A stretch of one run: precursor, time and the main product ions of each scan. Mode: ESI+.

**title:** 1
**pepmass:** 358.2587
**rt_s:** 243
#m/e,INTENSITY
82.0736,0.05
87.0843,0.05
103.0379,0.06
105.0683,0.06
124.0749,0.10
136.9274,0.06
137.1366,0.11
138.1177,0.06
145.1089,0.10
155.1212,0.07
156.1396,0.07
157.0401,0.06
157.0874,0.07
159.0942,0.06
163.1448,0.07
175.1540,0.08
187.1462,0.06
207.0449,0.06
225.1272,0.06
229.1961,0.06
260.0402,0.06
261.1631,0.06
272.0913,0.07
279.7832,0.06
301.1349,0.06
305.1459,0.06
308.1371,0.07
308.9820,0.06
316.9073,0.07
317.9035,0.09
328.1735,0.07
338.1283,0.10
339.2202,0.07
343.1766,0.06
356.2696,0.14
358.2627,1.00

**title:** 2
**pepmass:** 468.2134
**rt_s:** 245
#m/e,INTENSITY
99.9876,0.09
117.9956,0.10
133.0670,0.09
159.0858,0.10
170.0822,0.12
202.0226,0.09
203.1456,0.12
212.0948,0.21
240.1316,0.11
242.1259,0.10
254.9383,0.09
255.1756,0.13
256.0927,0.11
266.2058,0.09
269.1237,0.09
281.2291,0.11
299.1365,0.09
305.1675,0.10
309.2245,0.11
334.1640,0.15
334.2069,0.10
344.1611,0.15
353.2455,0.11
355.2739,0.10
356.1175,0.10
362.9355,0.11
371.2580,0.18
388.9381,0.09
396.1872,0.12
397.3127,0.32
408.1969,0.29
415.2001,0.11
422.3040,0.10
432.1952,0.12
453.2443,0.15
468.2119,1.00

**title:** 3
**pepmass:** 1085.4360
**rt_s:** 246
#m/e,INTENSITY
175.8295,0.10
176.0516,0.14
189.1022,0.15
190.9821,0.11
213.1086,0.17
266.1541,0.32
282.1248,0.09
286.1201,0.09
287.1223,0.09
300.1398,0.11
318.1472,0.09
319.1805,0.13
341.2783,0.09
361.1552,0.09
390.1320,0.16
404.7844,0.09
405.2203,0.09
420.4218,0.09
430.8549,0.09
454.2615,0.09
480.2822,0.10
499.1729,0.10
523.2910,0.09
564.1710,0.16
659.7844,0.09
719.3112,0.09
747.3735,0.10
752.3747,0.17
772.4928,0.12
847.5182,0.15
1041.4244,0.09
1062.9114,0.09
1075.9091,0.16
1076.4194,0.22
1076.9243,0.34
1085.4402,1.00

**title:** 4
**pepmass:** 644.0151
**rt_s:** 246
#m/e,INTENSITY
152.0576,0.05
167.0805,0.06
177.1066,0.05
180.1012,0.08
206.0929,0.07
212.9174,0.07
225.1006,0.06
235.1161,0.06
248.0940,0.06
314.1225,0.05
315.0829,0.06
325.1399,0.07
335.0231,0.05
365.0399,0.07
389.0317,0.05
405.1116,0.06
418.1675,0.08
419.2514,0.05
421.2615,0.06
425.4925,0.06
464.8427,0.06
484.7905,0.05
495.5591,0.07
524.4515,0.08
556.5560,0.06
593.6464,0.08
598.6642,0.07
600.3879,0.07
606.1217,0.06
607.2991,0.07
623.0577,0.06
624.3370,0.08
633.7495,0.06
641.0039,0.19
641.3041,0.06
644.0109,1.00

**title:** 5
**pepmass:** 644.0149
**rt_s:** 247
#m/e,INTENSITY
117.0848,0.05
133.0896,0.12
155.1138,0.06
167.0683,0.05
180.1111,0.05
206.0361,0.04
207.0101,0.05
208.0910,0.05
217.1163,0.08
228.1222,0.04
232.0272,0.04
247.9367,0.04
264.0883,0.06
294.1488,0.04
301.0648,0.04
303.1762,0.04
323.1482,0.05
331.2129,0.06
339.1050,0.05
340.9851,0.04
345.0785,0.04
348.1404,0.06
353.9578,0.06
360.0113,0.05
376.7114,0.05
439.3749,0.05
485.2506,0.07
513.7628,0.05
545.3446,0.06
550.2200,0.06
559.0380,0.05
579.1846,0.04
640.9973,0.12
641.5063,0.08
642.0067,0.05
644.0118,1.00

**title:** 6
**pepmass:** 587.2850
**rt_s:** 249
#m/e,INTENSITY
195.0575,0.06
203.8275,0.05
299.1450,0.11
303.1503,0.06
331.1673,0.12
332.1581,0.07
343.1646,1.00
344.1687,0.24
345.1779,0.06
346.1921,0.07
347.1919,0.08
348.2074,0.05
384.1735,0.05
390.1922,0.05
402.1833,0.06
405.2016,0.08
406.2217,0.07
418.1515,0.05
419.2193,0.07
449.0431,0.07
458.9978,0.06
462.0092,0.06
462.2008,0.23
463.2032,0.10
464.2168,0.37
465.2164,0.17
466.2280,0.12
467.2391,0.06
474.0668,0.05
495.7922,0.06
515.7454,0.06
544.1932,0.05
547.8610,0.05
558.0063,0.05
585.2761,0.12
587.2841,0.65

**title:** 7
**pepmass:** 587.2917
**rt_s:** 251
#m/e,INTENSITY
80.0549,0.13
89.0602,0.27
94.1022,0.09
102.0687,0.10
117.0896,0.08
133.0870,0.36
146.0956,0.15
155.0994,0.11
166.0902,0.07
168.1059,0.13
177.1108,0.22
182.0881,0.09
199.1194,0.09
211.1194,0.11
214.1001,0.08
221.1380,0.11
225.1408,0.08
232.1312,0.11
266.1645,0.08
285.8160,0.09
343.1162,0.10
343.1661,1.00
344.1713,0.27
345.1694,0.12
346.1807,0.08
348.2091,0.08
360.2095,0.14
390.1823,0.09
404.2005,0.14
451.1825,0.08
462.2082,0.41
463.2103,0.26
464.2142,0.22
465.2258,0.24
585.2703,0.09
587.2910,0.62

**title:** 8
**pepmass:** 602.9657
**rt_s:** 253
#m/e,INTENSITY
89.0588,0.53
90.0655,0.09
102.0692,0.19
124.0812,0.46
129.0421,0.09
133.0843,1.00
155.1003,0.35
166.0847,0.10
177.1127,0.29
180.1006,0.17
188.1026,0.13
190.1171,0.09
199.1295,0.29
210.1185,0.14
213.7902,0.08
221.1171,0.11
221.1405,0.14
232.1296,0.11
243.1538,0.16
265.1655,0.14
271.1742,0.10
285.1230,0.13
299.1385,0.20
299.6743,0.08
301.1165,0.18
301.1556,0.32
303.1780,0.09
315.1768,0.09
341.3016,0.10
345.0421,0.08
373.0991,0.10
395.8369,0.09
481.2218,0.09
496.2557,0.09
543.0635,0.08
601.2846,0.16

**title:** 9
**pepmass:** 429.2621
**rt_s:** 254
#m/e,INTENSITY
86.0610,0.06
146.0430,0.07
152.0762,0.04
155.1229,0.04
158.0019,0.05
159.0717,0.06
166.0575,0.04
186.1349,0.05
204.9225,0.04
209.1168,0.05
214.9110,0.05
217.0155,0.04
223.0646,0.05
241.1949,0.05
257.0085,0.04
257.0787,0.05
263.1393,0.04
272.0259,0.04
282.2070,0.04
287.2071,0.04
295.1898,0.04
310.1344,0.04
335.9485,0.05
343.8532,0.04
355.1730,0.04
367.1667,0.07
372.2635,0.04
383.1122,0.05
393.9735,0.05
409.0640,0.07
411.1609,0.05
412.1118,0.05
427.1408,0.06
427.2479,0.14
427.3026,0.07
429.2591,1.00

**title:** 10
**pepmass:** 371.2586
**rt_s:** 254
#m/e,INTENSITY
108.9979,0.34
120.9782,0.35
121.0654,0.32
135.1166,0.34
149.0996,0.41
159.1153,0.69
161.1318,0.35
166.0671,0.35
169.1052,0.34
246.9212,0.66
250.0498,0.38
252.9313,0.49
259.2426,0.36
263.0737,0.49
269.9375,0.46
327.1807,0.38
331.2109,0.34
337.9937,0.50
339.0823,0.45
348.0119,0.60
351.0112,0.41
353.1962,0.43
353.2491,1.00
354.2925,0.60
355.2675,0.58
357.6564,0.58
358.0207,0.43
360.0061,0.64
369.2007,0.36
371.2555,0.83

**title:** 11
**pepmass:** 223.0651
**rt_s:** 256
#m/e,INTENSITY
86.0242,0.13
119.9971,0.21
121.0569,0.17
127.0359,0.17
151.0213,0.21
155.9763,0.22
169.0384,0.16
190.1205,0.12
191.0040,0.20
199.9886,0.28
207.0305,0.46
223.0657,1.00

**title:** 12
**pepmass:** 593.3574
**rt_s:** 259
#m/e,INTENSITY
80.0539,0.22
87.0460,0.14
89.0597,0.62
102.0655,0.41
113.0580,0.10
117.0907,0.22
124.0782,0.45
131.0652,0.09
133.0851,1.00
134.0887,0.08
144.0800,0.11
146.0937,0.28
155.1030,0.11
166.0810,0.09
168.1088,0.25
177.1153,0.47
180.1045,0.16
190.1205,0.16
199.1035,0.11
199.1271,0.39
221.1358,0.34
254.1434,0.09
279.8246,0.10
291.9598,0.08
301.1519,0.21
302.1580,0.12
303.1679,0.13
336.6917,0.11
337.1039,0.09
343.1667,0.63
344.1668,0.28
517.1411,0.11
550.5754,0.08
590.1387,0.08
590.3038,0.15
591.3140,0.28

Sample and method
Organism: Homo sapiens
Mass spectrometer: impact
Material: feces
Method: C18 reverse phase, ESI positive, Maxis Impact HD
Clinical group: healthy
Time: day 12
Extract: ethanol-water (9:1)
Data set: Malawi Legume Study
